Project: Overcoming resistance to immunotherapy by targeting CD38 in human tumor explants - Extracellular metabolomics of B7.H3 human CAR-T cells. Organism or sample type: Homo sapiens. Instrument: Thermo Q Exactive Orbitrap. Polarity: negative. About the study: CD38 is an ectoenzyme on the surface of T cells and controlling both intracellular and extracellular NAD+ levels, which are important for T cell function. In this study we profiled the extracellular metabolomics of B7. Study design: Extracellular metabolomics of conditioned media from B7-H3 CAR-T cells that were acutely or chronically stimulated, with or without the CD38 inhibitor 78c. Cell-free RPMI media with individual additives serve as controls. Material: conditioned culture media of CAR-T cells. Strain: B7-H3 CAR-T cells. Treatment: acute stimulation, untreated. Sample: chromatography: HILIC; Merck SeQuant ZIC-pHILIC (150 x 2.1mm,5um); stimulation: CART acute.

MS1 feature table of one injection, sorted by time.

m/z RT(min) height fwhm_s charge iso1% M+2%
124.040 11.06 1.3e6 264 - - -
319.030 11.06 9.6e5 10 1 16 -
149.009 11.06 7.9e5 8 - - -
247.045 11.06 4.3e5 9 - - -
257.030 11.06 4.0e5 16 - - -
394.067 11.06 3.6e5 13 - - -
201.004 11.06 3.5e5 15 - - -
307.030 11.06 3.2e5 9 - - -
249.061 11.06 3.1e5 9 - - -
337.057 11.06 2.9e5 9 - - -
294.993 11.06 2.6e5 10 - - -
186.004 11.06 2.5e5 10 - - -
215.114 11.06 2.4e5 13 - - -
213.040 11.06 2.4e5 10 - - -
313.003 11.06 2.3e5 10 - - -
131.082 11.08 2.5e6 13 1 6 -
477.068 11.08 1.6e6 10 1 21 -
146.993 11.08 7.7e5 8 - - -
455.115 11.08 5.8e5 10 - - -
96.977 11.08 5.4e5 17 - - -
671.322 11.08 5.0e5 9 1 33 -
476.072 11.08 4.2e5 9 - - -
769.301 11.08 3.7e5 8 1 27 -
371.134 11.08 3.1e5 13 - - -
275.135 11.08 2.7e5 13 - - -
334.046 11.08 2.3e5 8 - - -
263.040 11.08 2.3e5 16 - - -
287.135 11.08 2.2e5 10 - - -
311.061 11.08 2.2e5 17 - - -
424.041 11.10 1.0e6 7 - - -
217.035 11.10 1.0e6 10 - - -
267.107 11.10 7.6e5 13 - - -
553.092 11.10 4.8e5 9 - - -
317.146 11.10 4.7e5 16 - - -
439.130 11.10 4.0e5 12 - - -
353.053 11.10 3.5e5 10 - - -
451.052 11.10 2.2e5 25 - - -
406.031 11.12 1.4e6 13 - - -
183.029 11.12 2.5e5 23 - - -
134.987 11.12 2.4e5 9 - - -
328.937 11.14 1.2e6 22 - - -
117.019 11.14 1.0e6 12 - - -
392.015 11.15 1.8e6 14 - - -
135.022 11.15 5.8e5 13 - - -
135.071 11.15 3.4e5 10 - - -
156.077 11.15 2.7e5 12 - - -
543.178 11.17 2.0e6 9 1 24 -
423.052 11.17 1.6e6 13 - - -
307.047 11.17 1.6e6 14 1 8 -
469.063 11.17 1.4e6 17 1 18 -
423.046 11.17 1.2e6 12 - - -
135.024 11.17 1.2e6 9 - - -
135.034 11.17 9.9e5 18 - - -
641.157 11.17 9.1e5 12 1 22 -
88.988 11.17 9.0e5 8 - - -
663.139 11.17 4.9e5 10 - - -
273.044 11.17 4.5e5 13 - - -
134.988 11.17 3.9e5 14 - - -
306.051 11.17 3.8e5 15 - - -
565.161 11.17 2.8e5 9 - - -
279.052 11.19 1.2e6 14 1 16 -
145.098 11.19 9.5e5 14 - - -
326.973 11.19 9.4e5 18 - - -
378.036 11.19 8.0e5 18 - - -
346.947 11.19 7.0e5 28 - - -
152.986 11.19 4.9e5 14 - - -
105.757 11.19 4.2e5 13 - - -
161.026 11.19 3.0e5 17 - - -
773.186 11.19 3.0e5 7 - - -
422.792 11.19 2.4e5 10 - - -
556.978 11.19 2.3e5 12 - - -
456.992 11.21 1.2e6 13 1 12 -
217.119 11.21 4.6e5 13 - - -
468.067 11.21 3.5e5 15 - - -
217.976 11.21 3.2e5 7 - - -
351.037 11.23 2.2e6 18 1 12 -
437.018 11.23 1.7e6 10 1 14 -
228.996 11.23 1.6e6 22 1 9 -
157.011 11.23 1.2e6 17 - - -
339.076 11.23 2.9e5 13 - - -
72.993 11.23 2.4e5 21 - - -
294.082 11.23 2.3e5 15 - - -
135.045 11.25 6.0e5 13 - - -
458.999 11.25 4.4e5 13 - - -
554.080 11.25 2.7e5 13 - - -
278.056 11.25 2.5e5 15 - - -
350.041 11.27 7.7e5 16 - - -
289.115 11.27 5.7e5 9 - - -
310.988 11.29 1.8e6 28 1 9 -
338.072 11.29 1.6e6 16 - - -
131.035 11.29 1.2e6 85 - - -
390.954 11.29 7.9e5 22 1 19 -
99.009 11.29 5.9e5 39 - - -
176.020 11.29 5.5e5 10 - - -
136.035 11.29 2.4e5 21 - - -
426.913 11.29 2.3e5 18 - - -
417.064 11.29 2.3e5 8 - - -
135.048 11.29 2.3e5 17 - - -
117.019 11.31 9.0e5 32 - - -
231.109 11.31 5.3e5 12 - - -
306.939 11.31 4.0e5 23 - - -
313.019 11.31 3.6e5 13 - - -
117.036 11.31 3.1e5 22 - - -
391.031 11.31 2.3e5 10 - - -
392.028 11.33 6.7e5 9 - - -
273.025 11.33 6.4e5 24 - - -
321.046 11.33 4.4e5 17 - - -
220.976 11.33 4.1e5 10 - - -
123.902 11.33 3.0e5 66 - - -
135.039 11.33 2.5e5 19 - - -
129.019 11.35 2.6e6 15 - - -
201.135 11.35 7.1e5 15 - - -
424.041 11.35 3.6e5 9 - - -
379.068 11.35 3.2e5 15 - - -
178.051 11.37 9.4e5 14 - - -
309.991 11.37 4.9e5 24 - - -
348.955 11.37 4.4e5 29 - - -
380.063 11.39 8.4e5 16 1 18 -
363.037 11.39 6.7e5 16 - - -
397.079 11.39 3.3e5 15 - - -
254.988 11.39 2.4e5 36 - - -
106.022 11.39 2.3e5 10 - - -
221.030 11.40 3.0e5 31 - - -
238.007 11.40 2.9e5 33 - - -
350.053 11.40 2.3e5 17 - - -
259.022 11.42 2.4e6 10 1 7 -
163.024 11.42 2.0e6 30 - - -
130.087 11.42 1.4e6 29 - - -
388.965 11.42 1.2e6 22 - - -
179.019 11.42 3.7e5 12 - - -
255.014 11.42 3.4e5 12 - - -
387.969 11.42 3.0e5 21 - - -
249.061 11.42 2.3e5 19 - - -
281.051 11.42 2.1e5 13 - - -
239.003 11.44 9.7e5 36 - - -
267.035 11.44 3.1e5 13 - - -
432.092 11.46 3.4e5 9 - - -
247.045 11.46 2.9e5 10 - - -
374.073 11.46 2.9e5 19 - - -
201.051 11.46 2.8e5 10 - - -
407.083 11.46 2.2e5 23 - - -
308.062 11.48 3.4e5 11 - - -
665.215 11.48 2.6e5 21 - - -
316.981 11.50 3.5e5 25 - - -
327.032 11.50 3.4e5 12 - - -
466.942 11.50 2.3e5 22 - - -
275.040 11.52 8.6e5 19 - - -
341.072 11.52 6.7e5 14 - - -
275.088 11.52 5.3e5 9 - - -
522.077 11.52 2.3e5 14 - - -
117.036 11.52 2.3e5 9 - - -
204.999 11.54 4.2e5 15 - - -
246.061 11.54 2.6e5 13 - - -
558.062 11.56 3.1e5 11 - - -
523.074 11.58 8.9e5 15 - - -
379.050 11.58 2.8e5 13 - - -
505.063 11.58 2.4e5 18 - - -
219.562 11.60 2.2e6 14 2 22 -
454.088 11.60 2.1e6 12 - - -
365.081 11.60 9.0e5 12 1 21 -
257.030 11.60 8.0e5 13 1 11 -
559.059 11.60 5.8e5 13 1 22 -
289.067 11.60 2.6e5 12 - - -
185.045 11.60 2.5e5 12 - - -
129.019 11.62 2.2e6 22 - - -
300.949 11.62 9.0e5 11 1 10 -
441.069 11.62 8.7e5 11 - - -
302.147 11.62 8.1e5 9 1 14 -
178.982 11.64 9.9e5 9 - - -
235.045 11.64 6.7e5 27 - - -
222.972 11.64 5.1e5 11 - - -
246.991 11.64 2.8e5 14 - - -
282.993 11.64 2.6e5 13 - - -
299.953 11.64 2.5e5 8 - - -
440.072 11.64 2.2e5 9 - - -
201.004 11.66 2.4e6 12 1 8 -
291.035 11.66 2.9e5 14 - - -
177.986 11.66 2.3e5 11 - - -
139.040 11.68 7.8e5 11 - - -
157.014 11.68 2.7e5 20 - - -
242.961 11.68 2.4e5 58 - - -
451.072 11.68 2.3e5 13 - - -
135.025 11.70 3.2e5 13 - - -
96.977 11.72 6.5e5 60 - - -
194.905 11.72 4.5e5 34 - - -
201.040 11.72 3.3e5 26 - - -
309.046 11.72 3.2e5 14 - - -
230.996 11.72 2.6e5 12 - - -
265.056 11.74 6.1e5 11 - - -
258.920 11.74 5.0e5 40 - - -
246.025 11.74 3.2e5 9 - - -
172.958 11.76 2.5e6 56 - - -
146.046 11.76 1.1e6 9 - - -
190.035 11.76 3.4e5 9 - - -
336.898 11.76 2.2e5 31 1 27 -
113.024 11.78 1.9e6 52 - - -
208.934 11.78 1.2e6 17 - - -
305.051 11.78 3.6e5 34 1 14 -
286.911 11.78 3.5e5 14 - - -
317.062 11.78 2.2e5 9 - - -
